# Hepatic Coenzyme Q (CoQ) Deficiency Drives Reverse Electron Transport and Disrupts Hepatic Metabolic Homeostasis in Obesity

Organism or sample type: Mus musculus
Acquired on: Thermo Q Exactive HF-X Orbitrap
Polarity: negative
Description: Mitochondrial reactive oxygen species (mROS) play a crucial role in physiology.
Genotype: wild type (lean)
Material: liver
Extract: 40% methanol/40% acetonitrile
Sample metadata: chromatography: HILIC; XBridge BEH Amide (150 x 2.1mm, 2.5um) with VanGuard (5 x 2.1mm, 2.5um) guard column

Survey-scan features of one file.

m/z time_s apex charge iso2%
245.043 389 7.7e5 1 1
194.906 396 2.5e5 - -
116.929 399 4.3e5 - -
130.051 401 3.3e5 1 -
165.041 405 2.2e5 1 -
292.950 408 2.5e5 1 72
195.051 409 5.1e7 1 2
413.092 409 3.7e5 1 -
217.033 409 3.0e5 1 -
177.041 409 2.8e5 1 -
277.054 409 2.6e5 1 -
341.109 412 1.0e6 1 -
537.167 412 8.0e5 1 5
401.130 412 6.9e5 1 3
286.060 412 2.7e5 1 -
74.025 418 2.5e6 1 -
156.028 418 4.6e5 1 -
112.923 419 3.3e5 - -
204.971 419 2.5e5 - -
193.036 420 3.7e5 1 -
98.972 426 2.9e6 - -
178.945 426 2.4e6 - -
176.949 426 1.8e6 - -
180.941 426 1.2e6 - -
136.863 426 9.9e5 - -
96.976 426 5.6e5 - -
318.885 426 5.6e5 1 63
296.937 426 2.8e5 - -
174.954 426 2.7e5 - -
122.970 426 2.3e5 - -
238.912 427 1.7e6 - -
236.916 427 1.4e6 - -
240.908 427 9.8e5 - -
172.958 427 7.4e5 - -
234.920 427 3.9e5 - -
204.971 427 2.6e5 - -
316.889 427 2.5e5 - -
239.911 427 2.3e5 - -
232.764 433 8.2e5 - -
234.762 433 5.3e5 - -
118.051 434 2.3e6 1 -
147.947 434 2.6e5 - -
122.970 436 4.6e5 - -
481.164 436 3.7e5 1 -
291.131 436 2.8e5 1 -
131.035 436 2.2e5 - -
145.062 438 4.5e7 1 1
146.065 438 2.6e6 1 -
127.051 438 2.5e6 1 -
128.035 438 1.3e6 1 -
115.004 439 6.5e5 1 -
161.046 439 3.6e5 1 -
313.113 440 3.1e6 1 -
167.044 440 1.2e6 1 -
227.065 440 1.1e6 1 -
247.843 440 7.3e5 - -
146.059 440 3.2e5 1 -
249.047 440 3.0e5 1 -
180.957 440 3.0e5 - -
335.095 440 2.5e5 1 -
134.866 441 4.0e6 - -
132.868 441 3.9e6 - -
245.845 441 7.2e5 - -
156.912 441 6.4e5 - -
249.841 441 2.6e5 - -
136.863 443 9.1e5 - -
230.766 443 5.3e5 - -
112.923 443 3.4e5 - -
119.017 443 2.8e5 - -
316.117 448 1.9e7 1 1
242.080 448 5.8e6 1 1
171.006 448 9.9e5 1 2
402.165 448 9.6e5 1 -
318.096 448 8.1e5 1 -
398.120 448 4.6e5 1 -
223.798 448 3.7e5 1 51
573.219 448 3.4e5 1 -
221.801 448 3.3e5 - -
242.960 448 2.3e5 - -
196.054 449 9.7e5 - -
123.902 449 4.6e5 - -
253.009 449 4.3e5 - -
89.024 449 3.7e5 - -
119.017 449 3.5e5 - -
147.947 449 2.9e5 - -
192.988 449 2.4e5 - -
269.889 449 2.2e5 1 -
135.030 453 7.3e5 - -
101.061 453 2.2e5 - -
176.949 457 1.2e6 - -
238.912 457 1.0e6 - -
236.916 457 9.4e5 - -
240.907 457 4.1e5 - -
234.920 457 3.3e5 - -
174.954 457 2.7e5 - -
104.035 459 2.5e6 1 1
186.039 459 2.2e5 - -
194.039 463 4.3e5 - -
131.035 465 4.9e5 1 -
214.049 466 1.5e7 1 1
296.052 466 5.7e5 1 -
236.031 466 4.1e5 1 -
113.024 468 4.0e5 1 -
193.035 469 1.2e7 1 1
188.057 469 4.0e6 1 -
275.038 469 2.8e5 - -
383.114 469 2.4e5 1 -
89.024 473 3.8e5 - -
117.019 475 2.1e7 1 1
73.029 475 1.8e6 1 -
186.104 475 1.2e6 1 -
99.009 475 5.5e5 1 -
214.918 475 2.4e5 - -
179.056 476 5.2e6 1 1
239.077 476 2.8e6 1 2
161.046 476 3.7e5 1 -
174.089 483 5.5e5 1 -
131.083 483 4.2e5 1 -
147.030 484 2.2e6 1 1
129.019 484 3.8e5 1 -
204.971 486 2.5e5 - -
131.046 489 5.8e5 1 -
324.094 489 3.4e5 1 -
119.017 491 3.4e5 - -
146.046 498 3.5e7 1 1
128.035 498 2.9e6 1 -
102.056 498 2.4e6 1 -
168.028 498 1.3e6 1 -
315.081 498 9.0e5 1 -
250.031 498 5.4e5 1 -
337.063 498 5.0e5 - -
244.014 498 3.7e5 1 -
228.049 498 3.7e5 - -
359.045 498 3.2e5 - -
134.866 498 2.8e5 - -
101.061 498 2.2e5 1 56
136.863 499 4.6e5 - -
156.912 499 4.0e5 - -
288.120 500 6.1e5 1 -
133.014 504 3.1e7 1 1
115.004 504 2.3e6 1 -
89.024 504 8.2e5 1 -
217.003 506 5.4e6 1 1
299.006 506 3.3e5 - -
99.006 507 5.9e5 1 -
142.020 507 4.9e5 - -
181.009 507 3.1e5 - -
96.976 508 3.5e5 - -
204.971 508 2.5e5 - -
160.062 514 3.1e5 - -
172.958 516 1.5e6 - -
132.030 518 1.7e6 1 1
154.947 518 3.4e5 - -
247.971 518 2.3e5 - -
156.912 521 4.7e5 1 -
112.923 522 2.6e5 - -
558.065 529 3.1e5 - -
403.556 530 5.9e5 1 -
174.954 532 2.8e5 - -
346.056 534 1.1e7 1 1
428.059 534 6.5e5 1 -
123.902 534 4.9e5 - -
368.038 534 2.8e5 1 -
518.069 538 3.0e5 - -
171.007 539 3.1e7 1 1
343.020 539 6.2e6 1 2
96.960 539 2.7e6 - -
270.932 539 1.9e6 - -
78.959 539 1.5e6 - -
248.984 539 1.2e6 - -
253.009 539 1.1e6 1 -
326.961 539 6.9e5 - -
268.974 539 5.4e5 - -
365.002 539 4.6e5 - -
212.963 539 4.4e5 - -
192.988 539 3.6e5 - -
341.004 539 3.2e5 - -
328.996 539 2.6e5 - -
96.970 541 3.5e5 - -
172.958 542 9.8e5 - -
99.006 542 5.3e5 - -
132.982 542 3.6e5 - -
304.115 542 2.9e5 1 -
321.087 543 6.0e5 1 -
662.102 544 8.3e6 1 5
540.054 544 1.9e6 1 3
406.934 544 5.6e5 1 83
744.106 544 2.6e5 1 -
684.085 544 2.2e5 - -
606.074 546 9.2e6 1 4
122.970 546 4.0e6 - -
270.932 546 7.9e5 - -
355.088 546 5.7e5 1 -
96.976 546 4.5e5 - -
390.919 546 3.0e5 1 51
189.052 546 2.7e5 - -
98.972 547 3.2e6 - -
178.945 547 2.5e6 - -
302.534 547 1.9e6 2 -
180.941 547 9.7e5 - -
628.057 547 6.7e5 1 -
318.885 547 5.5e5 1 65
276.875 547 4.8e5 - -
179.945 547 2.3e5 - -
238.912 548 2.2e6 - -
236.916 548 2.1e6 - -
176.949 548 1.2e6 - -
143.916 548 8.6e5 - -
240.908 548 8.1e5 - -
296.937 548 4.1e5 - -
99.926 548 3.6e5 - -
316.889 548 2.9e5 1 -
237.916 548 2.7e5 - -
239.911 548 2.6e5 - -
131.035 548 2.2e5 - -
229.012 549 1.6e6 1 -
333.059 549 1.5e6 1 -
234.920 549 6.1e5 - -
352.856 549 3.2e5 1 50
294.942 549 3.1e5 - -
274.879 549 2.6e5 - -
196.902 551 5.0e5 - -
323.029 552 1.0e7 1 2
345.011 552 4.4e5 1 -
405.032 552 3.4e5 - -
427.014 552 2.5e5 - -
76.970 552 2.4e5 - -
194.906 554 7.7e6 - -
272.883 554 9.6e5 - -
192.912 554 3.6e5 - -
116.929 555 4.1e6 - -
195.906 555 1.2e6 1 -
117.929 555 4.8e5 1 -
236.953 555 4.0e5 - -
154.947 556 5.3e5 - -
547.121 556 3.4e5 - -
487.100 556 2.5e5 - -
369.022 558 2.7e5 - -
347.040 559 2.1e6 1 1
565.048 560 4.3e6 1 4
587.030 560 6.9e5 1 3
174.954 560 3.8e5 - -
196.994 560 3.5e5 - -
240.871 560 3.1e5 - -
173.009 560 2.9e5 1 -
241.012 560 2.8e5 - -
273.891 560 2.6e5 - -
172.958 562 2.3e6 - -
445.053 562 1.3e6 1 -
119.017 562 4.5e5 - -
123.902 562 3.0e5 - -
232.925 562 2.6e5 - -
173.958 562 2.2e5 - -
99.926 563 2.5e5 - -
289.068 564 4.6e5 - -
196.895 565 5.5e5 - -
174.947 567 5.7e5 - -
96.960 567 3.2e5 - -
191.020 567 2.6e5 - -
194.947 567 2.3e5 - -
96.970 568 5.2e6 1 1
78.959 568 2.2e6 - -
178.973 568 5.8e5 1 -
175.025 568 3.8e5 - -
216.929 568 2.8e5 - -
147.947 568 2.2e5 - -
259.022 571 1.6e6 1 2
322.045 574 5.7e5 1 -
140.012 575 2.3e6 - -
154.948 579 5.1e5 - -
172.958 581 2.2e6 - -
173.958 581 2.3e5 - -
362.051 582 1.1e6 1 -
289.033 585 2.1e6 1 2
232.925 585 2.6e5 - -
196.994 585 2.6e5 1 8
259.022 586 1.6e6 1 2
672.058 593 4.8e6 1 52
426.022 593 2.1e6 1 2
335.526 593 1.4e6 2 -
611.145 593 1.0e6 1 6
336.525 593 6.9e5 2 -
305.069 593 6.7e5 2 -
180.957 593 6.1e5 1 43
675.061 593 5.5e5 - -
694.042 593 5.1e5 1 51
627.061 593 4.3e5 1 50
247.843 600 9.3e5 1 33
245.845 600 8.1e5 1 -
333.029 600 3.8e5 - -
667.065 600 2.7e5 - -
203.835 600 2.3e5 - -
134.866 601 3.5e6 - -
132.868 601 3.3e6 - -
242.080 601 2.6e6 1 1
168.043 601 1.5e6 1 1
223.799 601 2.4e5 - -
259.023 605 7.5e6 1 2
341.026 605 2.9e5 1 -
156.912 615 8.4e5 - -
232.764 615 7.2e5 - -
234.762 615 4.7e5 - -
112.923 615 4.7e5 - -
230.766 615 4.3e5 - -
114.902 615 3.8e5 - -
136.863 616 9.9e5 - -
158.910 616 4.0e5 - -
132.982 616 2.6e5 - -
154.948 618 8.2e5 - -
99.006 644 6.6e5 - -
142.020 644 2.4e5 - -
147.947 644 2.3e5 1 -
134.047 661 2.6e5 1 -
134.047 667 3.0e5 - -
134.866 677 1.2e6 - -
136.863 677 2.9e5 - -
76.970 687 4.1e5 - -
181.010 687 3.3e5 - -
123.902 687 3.0e5 - -
204.971 687 2.7e5 - -
154.062 687 2.6e5 1 -
136.863 696 2.2e5 - -
154.062 700 2.6e5 - -
136.863 700 2.2e5 - -
136.863 709 2.2e5 - -
154.062 742 2.5e5 - -
154.062 750 2.5e5 - -
134.866 764 9.1e5 - -
136.863 764 3.0e5 - -
154.062 764 2.6e5 - -
112.923 764 2.3e5 - -
131.083 765 5.0e5 1 -
176.950 772 4.3e5 - -
236.916 772 3.3e5 - -
178.945 772 3.2e5 - -
238.912 772 2.8e5 - -
194.906 778 3.1e6 - -
116.929 778 1.8e6 - -
195.906 778 4.8e5 1 -
272.883 778 4.6e5 - -
143.916 778 3.1e5 - -
96.970 779 3.8e5 - -
154.062 786 2.6e5 - -
136.863 825 3.1e5 - -
145.098 827 1.6e6 1 -
119.017 827 5.4e5 - -
76.970 827 5.1e5 - -
227.102 828 2.3e5 1 -
136.863 833 3.1e5 - -
156.912 835 4.7e5 - -
112.923 835 2.5e5 - -
134.866 836 1.2e6 - -
132.868 836 1.2e6 - -
114.902 836 2.3e5 - -
136.863 844 2.2e5 - -
136.863 886 2.5e5 - -
114.902 889 2.3e5 - -
132.868 928 5.1e5 - -
217.003 929 8.7e6 1 1
174.993 929 3.2e6 1 1
132.982 929 1.4e6 1 1
90.971 929 6.8e5 - -
98.972 929 4.1e5 - -
299.006 929 4.1e5 1 -
201.026 929 3.2e5 1 13
256.996 929 2.8e5 - -
176.949 929 2.6e5 - -
194.906 931 1.8e6 - -
116.929 931 1.3e6 - -
143.916 931 4.0e5 - -
195.906 931 2.8e5 1 -
96.970 934 2.6e5 - -
166.984 941 3.2e5 - -
95.980 947 2.2e5 - -
76.970 965 7.8e5 - -
132.868 985 2.7e5 - -
132.868 995 3.8e5 - -
95.980 998 2.8e5 - -
181.010 998 2.3e5 - -
155.947 998 2.2e5 - -
95.980 1021 2.6e5 - -
132.868 1063 5.5e5 - -
292.946 1063 3.2e5 - -
174.955 1064 9.0e5 - -
232.979 1064 7.5e5 - -
154.948 1071 2.9e6 - -
232.925 1071 2.5e6 - -
155.947 1071 2.7e5 - -
123.902 1071 2.6e5 - -
233.924 1073 3.5e5 1 8
176.984 1073 3.1e5 - -
234.921 1073 2.4e5 - -
181.010 1073 2.4e5 - -
147.947 1074 2.5e5 - -
172.958 1075 1.3e7 - -
155.002 1075 2.0e6 - -
196.994 1075 1.4e6 1 6
173.958 1075 1.3e6 - -
310.902 1075 6.7e5 - -
292.891 1075 4.8e5 - -
